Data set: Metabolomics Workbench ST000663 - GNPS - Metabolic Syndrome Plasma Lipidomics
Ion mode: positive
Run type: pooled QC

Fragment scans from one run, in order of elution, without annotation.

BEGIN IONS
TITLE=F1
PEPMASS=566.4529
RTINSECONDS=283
104.108 6
184.076 4
223.051 12
224.054 4
279.116 2
280.117 4
281.053 14
299.058 3
326.959 3
341.018 4
393.045 4
397.053 2
399.292 2
415.035 4
454.123 8
459.093 3
471.095 7
503.113 18
509.191 8
510.191 31
521.107 3
566.455 100
END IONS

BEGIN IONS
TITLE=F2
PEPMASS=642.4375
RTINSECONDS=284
509.183 7
512.192 11
513.196 12
568.261 5
569.259 13
621.306 4
624.316 8
625.321 100
END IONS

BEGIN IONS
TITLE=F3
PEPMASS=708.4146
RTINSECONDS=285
88.113 32
357.067 1
359.067 2
375.098 2
708.414 100
END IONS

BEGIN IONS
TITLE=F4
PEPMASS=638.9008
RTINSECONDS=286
215.143 5
223.052 16
271.206 13
279.115 17
335.178 19
397.060 6
453.123 28
509.185 82
565.247 58
621.309 100
END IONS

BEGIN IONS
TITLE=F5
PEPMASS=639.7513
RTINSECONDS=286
223.052 8
224.055 5
271.206 6
272.210 7
279.115 9
280.118 7
335.178 9
336.181 12
453.123 10
454.126 15
509.185 24
510.188 40
565.248 11
566.250 45
621.310 6
622.311 100
623.947 6
END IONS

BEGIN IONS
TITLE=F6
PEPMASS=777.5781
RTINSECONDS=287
88.113 1
184.074 31
253.104 2
688.511 1
689.528 3
719.265 3
736.245 1
737.286 2
742.214 3
759.572 14
777.574 100
END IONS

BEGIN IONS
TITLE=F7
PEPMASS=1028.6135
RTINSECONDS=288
509.186 4
565.247 7
621.311 100
638.338 36
1028.618 10
END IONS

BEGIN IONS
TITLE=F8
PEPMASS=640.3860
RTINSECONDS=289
454.126 4
455.128 5
510.188 13
511.191 23
566.250 6
567.254 21
622.314 8
623.316 100
END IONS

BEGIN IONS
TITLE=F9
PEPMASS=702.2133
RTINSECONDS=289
149.044 7
207.032 8
223.063 47
266.999 21
281.051 37
285.010 10
297.083 33
299.062 13
315.093 9
341.018 43
355.070 86
359.029 18
371.101 96
429.088 100
445.119 63
463.131 6
503.108 7
519.138 12
651.145 7
667.175 25
685.187 6
702.211 32
END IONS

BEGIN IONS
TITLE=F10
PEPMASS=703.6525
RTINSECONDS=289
223.063 42
224.064 21
266.999 23
267.999 16
281.051 37
282.052 29
297.082 23
298.083 19
341.018 45
342.019 44
355.070 93
356.071 100
359.028 12
360.029 12
371.101 76
372.102 86
429.088 59
430.089 95
445.120 44
446.121 64
520.139 11
668.176 31
END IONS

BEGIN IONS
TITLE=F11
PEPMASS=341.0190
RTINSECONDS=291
73.048 12
281.051 2
324.987 30
341.020 100
END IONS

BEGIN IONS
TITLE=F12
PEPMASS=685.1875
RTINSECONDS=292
184.077 12
221.086 7
223.063 16
266.997 4
281.050 16
297.081 6
341.015 29
341.043 4
342.017 10
355.070 41
356.062 6
359.035 8
371.105 41
429.092 47
430.090 11
445.117 48
643.288 30
643.307 7
644.297 100
667.176 18
685.178 8
END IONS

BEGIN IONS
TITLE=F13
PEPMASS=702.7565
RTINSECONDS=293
207.032 7
223.063 23
225.042 4
266.999 20
281.051 30
285.009 7
297.082 15
299.061 7
315.092 4
341.018 42
355.070 100
359.028 9
371.101 77
429.088 63
445.120 54
519.139 5
667.175 17
END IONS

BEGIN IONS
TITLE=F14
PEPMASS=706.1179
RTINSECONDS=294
225.060 18
283.050 26
343.014 43
344.013 22
345.013 19
355.069 36
356.072 36
357.068 100
358.070 35
359.066 45
371.101 24
372.101 25
373.098 83
374.102 35
375.095 32
431.087 53
432.087 32
433.084 43
447.118 47
448.118 24
449.117 35
671.177 30
END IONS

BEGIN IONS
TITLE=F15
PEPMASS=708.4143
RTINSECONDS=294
88.113 17
225.061 1
343.016 1
345.016 2
357.066 4
358.067 2
359.066 4
360.065 1
373.099 3
374.096 3
375.097 3
376.102 1
431.078 2
432.088 2
433.084 3
434.081 1
435.080 2
449.120 3
450.120 2
451.116 2
673.169 2
708.413 100
END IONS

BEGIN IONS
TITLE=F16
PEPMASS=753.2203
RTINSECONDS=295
69.046 12
88.108 1
184.070 9
207.029 2
227.195 6
281.049 2
343.062 5
355.077 2
356.073 1
360.035 2
415.041 3
430.075 4
490.067 4
564.080 5
586.954 5
640.083 4
658.102 2
736.167 4
736.226 9
753.227 100
END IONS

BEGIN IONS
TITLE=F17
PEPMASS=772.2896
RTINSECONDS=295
88.113 60
184.075 17
281.054 18
311.108 8
341.017 10
355.068 90
367.117 14
371.103 49
385.134 8
400.978 9
429.091 17
445.112 18
489.056 12
515.147 16
515.161 9
533.172 8
563.075 16
579.102 21
589.172 13
737.209 100
737.236 34
755.078 9
END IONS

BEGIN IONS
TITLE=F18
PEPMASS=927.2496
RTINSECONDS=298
223.064 10
224.064 4
281.052 7
282.050 4
297.084 7
298.083 4
299.064 5
341.017 3
355.069 13
356.069 11
371.102 14
372.101 11
373.080 2
429.092 11
430.093 9
445.117 10
446.123 14
504.097 2
521.106 2
522.113 5
867.421 2
927.251 100
END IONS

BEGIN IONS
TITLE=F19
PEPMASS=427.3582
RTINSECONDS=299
151.074 4
163.112 5
165.091 54
177.092 7
177.173 4
189.094 6
191.113 5
203.146 6
205.121 14
218.989 8
231.141 6
247.169 4
252.167 4
279.074 4
289.216 11
304.234 4
322.255 5
336.264 7
345.276 4
392.325 8
410.334 63
427.353 100
END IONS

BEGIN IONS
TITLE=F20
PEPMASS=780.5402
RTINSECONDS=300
184.073 16
222.089 2
264.270 2
341.016 2
355.069 2
429.089 2
520.504 1
537.339 3
606.411 1
621.438 2
622.404 1
649.431 2
650.439 7
666.424 2
682.563 9
700.578 2
720.271 1
745.169 4
745.260 1
762.504 2
763.224 2
780.537 100
END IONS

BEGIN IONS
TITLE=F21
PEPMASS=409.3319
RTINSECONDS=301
71.086 10
113.133 5
149.024 100
150.026 51
167.032 19
168.037 12
279.162 6
280.159 10
392.293 78
409.327 21
END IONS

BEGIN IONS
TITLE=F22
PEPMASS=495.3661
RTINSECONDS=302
125.062 11
153.054 19
169.049 4
413.267 9
419.351 100
495.367 62
END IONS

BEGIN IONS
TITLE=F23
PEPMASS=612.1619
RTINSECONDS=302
207.033 8
223.064 24
225.043 5
266.999 12
281.051 86
285.010 4
297.082 39
299.062 32
355.069 100
371.100 41
373.081 8
595.135 20
612.163 69
END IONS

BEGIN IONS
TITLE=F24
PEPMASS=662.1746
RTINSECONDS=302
135.062 27
197.081 6
326.965 20
384.956 5
388.982 9
400.986 93
402.964 6
403.037 8
418.995 11
462.998 12
465.030 5
465.054 8
477.053 100
481.082 11
489.054 56
539.065 31
551.025 5
551.071 31
555.094 27
567.099 19
645.174 6
662.176 64
END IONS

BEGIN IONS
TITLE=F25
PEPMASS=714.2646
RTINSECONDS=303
149.051 6
161.094 18
184.072 8
281.051 51
299.060 14
326.966 8
341.020 20
355.067 27
359.028 5
371.103 7
400.985 9
415.031 11
415.051 7
417.028 5
429.088 33
430.097 6
503.105 100
519.137 40
663.177 23
679.198 40
697.188 9
697.246 8
END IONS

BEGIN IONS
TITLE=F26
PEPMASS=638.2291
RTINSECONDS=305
223.052 5
281.053 5
309.097 7
335.179 15
341.018 13
359.034 5
383.117 6
429.090 45
441.100 10
453.121 10
457.125 6
509.184 23
509.211 7
565.250 17
621.312 100
638.231 35
END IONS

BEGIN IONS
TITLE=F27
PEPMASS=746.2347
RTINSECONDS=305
161.098 11
184.073 12
281.055 9
341.106 21
355.075 27
371.105 15
391.283 8
392.291 10
400.985 6
415.120 14
429.091 11
445.113 6
475.006 14
475.042 12
477.012 15
489.065 10
489.148 12
569.136 6
706.012 8
711.167 12
711.202 35
746.235 100
END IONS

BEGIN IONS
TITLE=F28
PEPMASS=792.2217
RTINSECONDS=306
177.120 8
184.073 28
237.081 19
281.057 14
341.018 23
355.069 58
371.101 57
429.089 51
445.125 9
491.054 16
503.102 7
523.317 7
523.356 7
623.056 8
638.456 17
639.437 8
695.027 9
757.033 10
757.196 19
761.018 9
762.028 9
792.222 100
END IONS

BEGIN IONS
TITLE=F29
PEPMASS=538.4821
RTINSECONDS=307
207.030 10
209.013 4
209.047 10
221.084 6
223.063 17
225.043 7
267.000 18
281.050 43
285.007 8
297.083 14
299.062 8
341.017 29
355.070 100
357.084 12
359.027 7
371.101 16
429.088 40
431.099 6
521.143 4
521.383 5
538.477 20
END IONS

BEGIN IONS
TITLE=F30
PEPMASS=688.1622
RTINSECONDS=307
149.044 5
184.072 18
223.062 7
266.992 5
281.049 13
326.967 8
341.018 5
355.070 14
357.054 6
371.098 8
400.985 31
415.034 25
431.060 5
460.951 7
475.000 12
489.054 26
505.086 22
549.019 11
579.109 6
637.087 19
653.120 57
688.157 100
END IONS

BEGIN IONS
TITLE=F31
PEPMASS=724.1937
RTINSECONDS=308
135.061 21
197.076 14
326.967 7
384.950 6
388.976 8
400.985 48
418.992 9
461.950 8
462.948 12
462.997 28
479.030 10
514.458 15
539.066 100
551.019 27
551.068 41
613.036 16
613.079 13
629.057 6
638.440 8
689.198 6
707.154 6
724.186 56
END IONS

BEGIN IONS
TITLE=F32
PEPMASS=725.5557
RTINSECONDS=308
135.062 6
136.063 3
184.072 37
197.076 4
335.136 3
400.980 6
401.986 7
462.949 4
463.957 2
463.997 7
498.043 2
539.073 4
540.067 30
551.070 3
552.033 3
552.072 9
630.121 5
690.229 3
694.519 4
695.518 3
708.158 2
725.550 100
END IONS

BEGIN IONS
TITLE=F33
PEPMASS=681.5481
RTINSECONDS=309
387.195 1
433.152 1
468.470 2
474.464 2
492.479 2
498.483 18
561.346 1
583.256 1
604.196 1
621.294 2
622.477 30
639.315 6
681.545 100
END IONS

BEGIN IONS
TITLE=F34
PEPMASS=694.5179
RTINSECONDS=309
184.074 2
249.131 2
280.259 3
281.040 1
291.137 4
341.017 1
418.205 1
448.784 4
474.467 15
492.476 13
579.533 11
599.012 1
599.038 1
654.392 1
654.422 2
659.236 2
661.049 2
662.468 3
664.980 12
677.177 1
692.305 2
694.517 100
END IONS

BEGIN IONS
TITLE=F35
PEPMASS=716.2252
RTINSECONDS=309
184.072 6
223.063 10
225.042 9
266.997 10
281.055 13
341.017 19
355.067 44
359.020 8
369.080 32
371.104 28
385.119 31
429.089 33
443.099 24
445.120 22
459.125 17
474.467 11
543.056 20
605.077 18
621.099 20
681.195 20
681.225 7
716.234 100
END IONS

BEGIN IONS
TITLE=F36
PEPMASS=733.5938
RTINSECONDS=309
184.073 37
675.542 100
733.591 27
END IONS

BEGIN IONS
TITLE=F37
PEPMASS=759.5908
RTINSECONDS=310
184.073 92
185.077 13
281.050 4
282.049 8
306.283 6
308.296 39
356.064 9
429.093 9
433.051 5
502.134 5
515.463 5
639.467 11
640.460 34
697.498 9
697.535 10
698.520 24
699.534 100
700.477 23
724.538 6
742.542 17
END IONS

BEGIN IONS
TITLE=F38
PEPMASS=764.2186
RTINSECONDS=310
223.062 18
355.070 51
356.073 12
357.067 43
371.103 31
372.101 14
373.101 39
400.988 14
402.983 11
415.038 17
417.032 19
429.088 12
477.003 17
491.053 28
507.083 26
564.080 12
565.072 32
579.105 27
580.105 19
581.105 100
729.144 64
747.165 14
END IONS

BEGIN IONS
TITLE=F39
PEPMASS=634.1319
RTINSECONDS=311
135.063 17
184.075 9
197.078 17
215.089 4
326.959 7
388.985 16
450.999 9
474.454 4
492.479 7
539.070 100
634.134 33
END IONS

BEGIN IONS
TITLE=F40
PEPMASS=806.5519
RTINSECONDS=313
184.073 27
537.342 3
550.350 4
606.413 3
621.434 2
650.436 3
660.456 3
661.466 43
689.462 2
690.468 4
693.456 2
706.462 3
760.546 2
806.553 100
END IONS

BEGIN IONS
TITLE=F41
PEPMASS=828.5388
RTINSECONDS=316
59.063 2
184.074 9
304.091 3
363.103 3
376.113 3
388.184 6
489.355 4
500.310 5
559.322 5
572.332 3
585.347 3
599.464 2
613.350 7
628.394 5
643.418 5
672.419 11
683.447 9
751.273 2
782.539 3
793.234 2
810.595 13
828.538 100
END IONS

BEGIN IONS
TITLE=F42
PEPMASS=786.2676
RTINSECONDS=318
135.063 12
197.079 9
355.069 16
381.137 13
400.982 8
455.153 9
462.950 13
463.004 14
524.970 19
529.173 46
601.032 19
603.193 13
612.039 13
613.032 63
663.049 14
675.053 21
679.076 15
691.083 14
751.113 9
751.229 100
769.133 12
786.265 46
END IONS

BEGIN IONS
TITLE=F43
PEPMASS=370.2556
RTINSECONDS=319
136.931 4
162.948 17
240.022 5
299.107 8
361.246 6
370.256 100
END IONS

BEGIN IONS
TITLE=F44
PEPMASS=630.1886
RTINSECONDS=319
73.047 6
149.042 4
207.034 4
223.060 27
225.033 6
267.005 14
267.995 6
281.051 28
284.999 4
285.016 6
299.061 12
341.024 5
341.032 5
355.067 86
357.060 10
357.074 10
371.102 100
371.130 5
373.099 19
445.124 11
447.123 12
630.193 91
END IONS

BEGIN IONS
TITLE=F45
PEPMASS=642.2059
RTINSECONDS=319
237.082 14
267.007 6
281.049 25
341.022 22
355.070 93
355.093 7
371.103 57
401.971 6
445.117 29
593.129 7
593.155 11
625.441 8
633.427 15
642.204 100
END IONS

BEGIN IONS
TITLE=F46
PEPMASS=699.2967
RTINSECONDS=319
184.076 100
341.024 34
357.065 12
491.051 54
592.152 30
617.137 31
648.151 47
664.183 32
666.190 95
682.214 24
699.307 16
END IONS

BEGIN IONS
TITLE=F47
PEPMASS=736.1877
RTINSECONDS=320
135.063 5
147.065 6
223.065 7
281.056 6
326.973 4
341.016 7
343.068 8
400.984 30
463.005 7
475.002 46
540.474 16
551.065 51
555.089 9
563.070 100
625.037 4
629.120 9
641.079 10
641.118 7
664.472 7
723.536 6
736.192 72
END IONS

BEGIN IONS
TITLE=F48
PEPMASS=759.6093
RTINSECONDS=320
184.073 39
701.553 100
END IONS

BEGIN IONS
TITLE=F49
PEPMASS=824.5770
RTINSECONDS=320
184.072 15
223.062 1
281.056 1
371.099 1
400.974 3
415.025 2
429.080 2
489.056 2
522.969 1
534.982 1
567.099 1
588.335 2
606.334 1
641.512 1
773.069 1
806.563 5
806.587 6
807.283 2
807.545 2
824.572 100
END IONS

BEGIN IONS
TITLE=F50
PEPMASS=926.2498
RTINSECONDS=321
223.063 8
266.997 3
281.051 12
297.082 8
299.063 6
341.019 9
355.070 35
371.100 53
415.036 2
429.088 23
445.118 43
447.097 5
503.100 4
519.140 9
521.117 11
891.214 3
926.244 100
END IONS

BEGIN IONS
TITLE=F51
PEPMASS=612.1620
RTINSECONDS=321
207.032 12
223.064 34
225.043 7
266.999 8
281.052 97
297.083 63
299.062 34
355.070 100
371.101 6
373.081 11
595.137 26
612.164 49
END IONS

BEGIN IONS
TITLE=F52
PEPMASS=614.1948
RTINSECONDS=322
207.032 12
209.030 7
223.064 33
224.065 10
225.060 22
267.001 9
268.995 7
281.051 80
282.052 38
283.049 73
297.082 52
298.084 24
299.076 78
300.062 12
301.060 23
355.070 56
356.071 33
357.069 100
373.088 11
374.080 5
375.077 11
597.136 50
END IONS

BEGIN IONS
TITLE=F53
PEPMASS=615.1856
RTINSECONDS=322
207.032 13
208.033 10
223.063 33
224.064 27
225.062 36
226.061 16
281.051 64
282.051 81
283.049 84
284.050 51
297.084 42
298.084 55
299.079 80
300.076 60
301.060 32
302.061 16
355.069 42
356.070 76
357.068 100
358.069 92
374.085 12
598.134 69
END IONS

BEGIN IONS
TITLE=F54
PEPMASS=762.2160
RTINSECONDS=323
223.064 4
266.998 4
281.051 15
297.087 4
299.059 4
341.018 12
355.069 44
371.101 20
400.990 2
415.041 3
429.086 30
445.116 9
489.044 2
489.062 3
503.106 20
579.105 2
725.142 2
727.146 16
762.211 100
END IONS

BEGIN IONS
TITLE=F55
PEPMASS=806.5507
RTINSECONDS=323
184.073 27
222.089 3
341.125 2
354.130 2
537.340 6
550.348 4
606.410 4
621.436 6
650.439 6
660.461 3
661.466 38
693.456 2
706.467 2
760.548 3
806.554 100
END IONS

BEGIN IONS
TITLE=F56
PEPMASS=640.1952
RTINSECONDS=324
177.129 4
177.137 13
184.071 47
207.038 5
355.050 12
355.071 12
622.373 41
623.339 17
623.362 81
640.190 100
END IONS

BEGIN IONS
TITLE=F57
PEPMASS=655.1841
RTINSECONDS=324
59.063 46
184.074 13
652.817 22
655.176 100
END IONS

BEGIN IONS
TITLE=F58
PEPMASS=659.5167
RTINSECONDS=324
262.251 15
280.257 19
500.481 33
518.461 8
518.492 100
518.513 20
641.502 5
659.511 73
END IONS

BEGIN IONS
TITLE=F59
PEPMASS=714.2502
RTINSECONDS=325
184.073 12
281.047 13
283.050 9
359.022 4
416.042 4
417.024 4
417.040 6
429.084 12
429.104 7
447.104 9
500.472 6
504.113 12
505.095 23
505.119 8
540.474 11
663.188 15
678.204 11
679.208 100
681.175 6
701.556 20
704.531 17
705.449 6
END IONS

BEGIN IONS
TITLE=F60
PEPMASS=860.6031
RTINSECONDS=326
262.252 17
281.045 5
414.269 6
500.483 10
518.494 63
531.206 11
535.967 9
536.494 6
536.530 5
536.962 26
597.010 6
598.984 16
603.229 4
680.544 4
686.059 12
687.055 45
798.464 5
800.528 10
825.243 5
825.296 18
842.590 68
860.600 100
END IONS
